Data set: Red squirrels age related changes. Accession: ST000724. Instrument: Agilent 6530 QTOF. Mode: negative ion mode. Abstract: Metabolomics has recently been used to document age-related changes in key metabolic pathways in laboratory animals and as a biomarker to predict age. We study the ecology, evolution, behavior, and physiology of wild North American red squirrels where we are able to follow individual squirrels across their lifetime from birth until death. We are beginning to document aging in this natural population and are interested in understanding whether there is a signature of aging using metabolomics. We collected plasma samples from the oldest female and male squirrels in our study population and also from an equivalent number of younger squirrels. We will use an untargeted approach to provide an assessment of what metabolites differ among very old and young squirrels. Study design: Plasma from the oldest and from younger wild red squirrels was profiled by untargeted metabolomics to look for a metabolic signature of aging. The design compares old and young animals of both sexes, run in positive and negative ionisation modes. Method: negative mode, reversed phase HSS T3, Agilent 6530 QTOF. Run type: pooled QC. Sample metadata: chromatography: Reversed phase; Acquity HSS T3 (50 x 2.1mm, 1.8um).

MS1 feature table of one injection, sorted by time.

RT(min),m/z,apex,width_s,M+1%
26.00,917.584,1.6e3,15,-
26.00,770.571,1.3e3,17,-
26.01,173.956,4.6e3,32,-
26.01,153.869,3.4e3,72,-
26.01,686.585,1.6e3,6,44
26.01,782.562,1.4e3,5,51
26.02,950.610,3.6e3,6,58
26.02,226.978,1.5e3,70,-
26.02,940.580,1.5e3,7,66
26.02,820.593,1.5e3,5,-
26.03,872.597,3.1e3,6,49
26.03,138.897,1.6e3,8,-
26.03,197.808,1.5e3,28,-
26.04,102.942,2.4e3,11,-
26.04,428.187,1.5e3,23,39
26.05,195.816,1.6e3,4,-
26.05,690.582,1.3e3,12,-
26.06,203.972,2.8e3,24,-
26.06,221.905,1.4e3,4,-
26.07,362.946,2.8e3,34,32
26.07,843.645,2.8e3,12,58
26.07,677.492,2.0e3,7,44
26.07,348.950,1.6e3,30,-
26.08,928.615,1.7e3,11,-
26.09,846.618,2.8e3,5,68
26.10,849.598,3.4e3,14,-
26.10,102.939,3.1e3,4,-
26.10,995.600,2.0e3,15,49
26.11,916.582,3.2e3,15,-
26.11,861.634,1.6e3,6,-
26.12,670.599,2.7e3,6,57
26.12,866.628,2.4e3,6,49
26.12,155.866,2.3e3,70,-
26.12,914.598,1.9e3,7,67
26.12,660.570,4.0e3,7,46
26.12,828.649,1.4e3,4,-
26.12,221.902,1.3e3,2,-
26.13,756.548,6.2e3,7,59
26.13,207.923,2.8e3,56,-
26.13,818.627,1.9e3,7,47
26.14,778.577,5.9e3,5,53
26.16,842.629,2.8e3,11,-
26.16,242.943,1.4e3,40,-
26.19,754.575,6.1e3,9,52
26.19,321.210,1.8e3,16,-
26.21,663.522,4.0e3,6,43
26.21,778.360,1.4e3,7,-
26.22,792.611,2.4e3,7,58
26.23,816.609,1.3e3,12,57
26.25,184.907,1.8e3,13,-
26.26,843.658,2.4e3,6,80
26.26,135.898,1.3e3,35,-
26.26,784.550,1.3e3,7,-
26.27,182.900,1.9e3,68,-
26.27,728.560,6.7e3,6,44
26.27,846.620,5.5e3,8,59
26.27,796.553,1.9e3,6,36
26.27,164.924,1.9e3,9,-
26.28,138.895,1.7e3,20,-
26.29,782.564,1.7e3,6,68
26.31,884.630,2.1e3,13,-
26.32,188.902,1.6e3,23,-
26.32,259.872,1.4e3,13,-
26.32,742.571,1.3e3,6,58
26.33,128.881,1.3e3,21,-
26.36,284.877,1.7e3,11,-
26.37,183.856,1.5e3,14,-
26.37,230.871,2.2e3,13,-
26.38,200.859,2.4e3,11,-
26.38,249.843,1.4e3,11,-
26.40,164.922,2.0e3,8,-
26.41,201.887,1.7e3,51,-
26.41,132.870,1.4e3,50,-
26.43,812.570,1.3e3,8,61
26.44,174.879,1.3e3,13,-
26.45,221.904,1.3e3,4,-
26.46,115.954,1.9e3,47,-
26.47,818.628,6.8e3,8,49
26.47,173.957,4.2e3,16,-
26.47,891.616,1.3e3,7,-
26.47,821.631,7.2e3,7,47
26.47,967.633,3.3e3,7,57
26.47,886.619,2.1e3,8,47
26.47,808.599,1.8e3,8,-
26.48,917.604,2.9e3,8,64
26.48,957.605,1.7e3,8,-
26.49,730.577,9.2e3,7,46
26.49,173.926,6.4e3,17,-
26.49,192.928,2.2e3,76,-
26.50,899.647,8.2e3,7,52
26.50,889.619,2.8e3,7,60
26.50,231.932,2.5e3,8,-
26.50,798.564,2.5e3,7,55
26.52,780.591,2.4e3,8,57
26.52,352.917,1.8e3,61,-
26.53,184.910,1.5e3,5,-
26.54,884.637,1.8e3,6,-
26.57,750.536,2.0e3,6,64
26.57,654.562,1.8e3,6,46
26.57,778.575,1.3e3,6,56
26.58,902.612,1.7e3,8,68
26.58,348.949,1.4e3,6,-
26.59,289.918,2.0e3,59,32
26.59,159.945,1.8e3,4,-
26.59,221.905,1.3e3,5,-
26.60,834.625,5.4e3,8,57
26.62,630.560,3.4e3,6,50
26.62,993.652,3.1e3,8,54
26.62,925.664,7.0e3,7,56
26.62,943.621,2.6e3,8,63
26.62,703.508,1.3e3,7,-
26.63,847.647,5.8e3,8,60
26.63,726.534,4.3e3,6,54
26.63,915.634,2.5e3,8,65
26.63,640.589,1.9e3,5,53
26.63,983.620,1.5e3,7,66
26.65,101.025,2.5e3,6,-
26.66,102.939,3.1e3,5,-
26.66,303.899,1.8e3,52,-
26.67,971.661,2.0e3,5,-
26.67,138.894,1.8e3,25,-
26.69,972.660,1.5e3,6,-
26.70,776.552,1.9e3,7,56
26.70,872.630,1.8e3,7,-
26.71,674.587,9.0e3,7,47
26.72,684.616,4.4e3,7,48
26.72,768.566,1.7e3,8,51
26.72,831.644,1.4e3,7,-
26.72,830.592,1.4e3,89,-
26.73,278.875,1.6e3,92,-
26.77,102.940,3.4e3,21,-
26.77,629.492,2.3e3,6,41
26.80,928.624,1.8e3,17,-
26.80,268.849,1.4e3,8,-
26.82,642.560,2.8e3,7,46
26.82,739.536,2.4e3,7,36
26.83,164.923,1.8e3,29,-
26.83,652.588,1.5e3,7,-
26.84,860.635,5.7e3,13,-
26.85,738.534,4.3e3,9,-
26.85,850.614,1.6e3,15,-
26.87,861.640,3.1e3,13,37
26.87,780.590,2.1e3,7,65
26.87,138.897,1.4e3,7,-
26.88,600.324,3.9e3,22,26
26.88,174.880,1.3e3,7,-
26.89,796.577,7.5e3,7,63
26.90,700.602,2.3e3,7,49
26.92,115.921,3.1e3,110,-
26.92,184.908,1.4e3,28,-
26.95,756.594,2.2e3,8,51
26.95,844.641,1.6e3,9,64
26.97,230.871,2.4e3,26,-
26.99,249.842,1.3e3,17,-
27.00,138.895,1.5e3,10,-
27.01,233.028,2.7e3,3,-
27.01,520.908,1.9e3,4,-
27.02,183.856,1.7e3,77,-
27.02,199.850,1.3e3,32,-
27.03,198.931,2.5e3,181,-
27.04,242.943,1.4e3,78,-
27.09,665.537,2.1e3,7,48
27.10,655.508,6.3e3,7,43
27.12,164.924,1.9e3,7,-
27.12,174.878,1.3e3,6,-
27.13,138.893,1.5e3,6,-
27.16,913.662,3.5e3,9,58
27.16,903.633,1.5e3,9,62
27.17,835.647,3.3e3,8,62
27.17,362.946,1.6e3,16,-
27.17,931.620,1.4e3,9,68
27.17,981.650,1.8e3,9,60
27.17,303.898,1.4e3,22,-
27.20,132.870,1.5e3,20,-
27.30,861.542,2.4e3,47,-
27.30,911.656,2.2e3,6,40
27.30,164.923,1.7e3,5,-
27.30,742.540,1.5e3,42,-
27.33,910.655,3.7e3,8,64
27.33,927.523,2.0e3,49,-
27.33,249.844,1.5e3,42,-
27.37,184.908,1.4e3,4,-
27.38,201.883,1.6e3,14,-
27.40,259.872,1.9e3,77,-
27.43,954.642,1.7e3,10,51
27.43,846.666,1.4e3,8,-
27.44,886.655,5.5e3,9,57
27.44,688.602,3.5e3,7,46
27.44,138.894,1.4e3,8,-
27.44,876.629,1.4e3,9,71
27.46,102.944,3.2e3,8,-
27.47,698.631,2.1e3,7,48
27.48,201.886,1.5e3,7,-
27.53,102.935,3.4e3,4,-
27.55,750.558,1.4e3,9,-
27.56,184.907,1.4e3,24,-
27.58,666.604,9.3e3,7,39
27.63,199.850,1.3e3,29,-
27.63,102.933,2.8e3,3,-
27.63,102.954,2.3e3,3,-
27.68,201.884,1.4e3,15,-
27.70,164.923,2.0e3,45,-
27.71,230.871,3.0e3,44,-
27.73,218.958,1.8e3,22,-
27.75,102.943,2.8e3,18,-
27.76,199.852,1.3e3,13,-
27.78,692.621,3.1e3,7,56
27.78,682.592,4.5e3,7,50
27.82,249.843,1.4e3,9,-
27.88,207.923,1.4e3,24,-
27.93,207.923,1.7e3,28,-
27.94,203.972,1.4e3,18,-
27.94,115.954,1.4e3,60,-
27.94,197.808,1.3e3,12,-
27.94,174.878,1.3e3,6,-
27.95,102.940,2.9e3,5,-
27.95,159.947,1.7e3,16,-
27.95,138.895,1.7e3,40,-
27.95,201.887,1.7e3,17,-
27.95,985.635,1.3e3,11,59
27.96,917.648,1.9e3,9,54
27.97,927.677,4.5e3,9,59
27.97,995.665,2.0e3,9,-
27.98,849.663,4.2e3,10,52
27.98,945.637,1.4e3,9,-
27.99,861.695,2.7e3,11,-
28.09,284.881,1.8e3,6,-
28.10,230.873,2.4e3,11,-
28.10,138.893,1.3e3,10,-
28.11,835.535,3.6e3,44,-
28.13,778.567,1.3e3,9,60
28.13,218.958,1.7e3,39,-
28.18,164.924,2.2e3,48,-
28.19,201.882,1.4e3,8,-
28.20,754.566,4.8e3,8,54
28.20,658.591,2.0e3,7,-
28.20,836.540,1.9e3,51,-
28.27,184.909,1.3e3,10,-
28.29,102.945,2.9e3,16,-
28.29,201.885,1.6e3,7,-
28.33,188.905,1.4e3,8,-
28.33,712.645,2.1e3,8,58
28.34,702.617,3.5e3,8,50
28.44,138.895,1.4e3,22,-
28.48,681.623,2.5e3,9,-
28.48,670.591,8.5e3,8,50
28.50,680.620,5.2e3,9,-
28.63,188.902,1.7e3,62,-
28.63,192.927,1.4e3,11,-
28.74,230.870,2.7e3,45,-
28.76,138.895,1.3e3,28,-
28.76,184.909,1.3e3,8,-
28.80,102.943,2.9e3,16,-
28.83,810.530,3.8e3,16,51
28.88,188.903,1.6e3,28,-
28.91,201.885,1.5e3,35,-
28.98,230.871,2.2e3,41,-
28.98,242.943,1.5e3,85,-
28.99,909.551,2.0e3,27,63
28.99,786.530,1.5e3,17,60
28.99,201.886,1.5e3,11,-
29.08,218.958,1.7e3,66,-
29.15,938.687,1.3e3,10,70
29.16,164.924,2.0e3,32,-
29.20,768.584,1.7e3,4,-
29.21,101.025,2.6e3,54,-
29.23,768.580,2.0e3,10,64
29.28,138.894,1.5e3,22,-
29.30,226.978,1.5e3,48,-
29.33,914.685,1.7e3,12,50
29.43,207.923,1.5e3,62,-
29.44,132.873,1.6e3,5,-
29.56,694.636,6.7e3,10,54
29.56,778.587,1.6e3,6,53
29.56,184.907,1.4e3,23,-
29.58,778.578,1.4e3,8,60
29.69,102.942,2.7e3,10,-
29.69,102.945,2.9e3,45,-
29.70,230.871,2.1e3,12,-
29.70,242.945,1.5e3,5,-
29.70,203.885,1.3e3,24,-
29.84,138.894,1.3e3,38,-
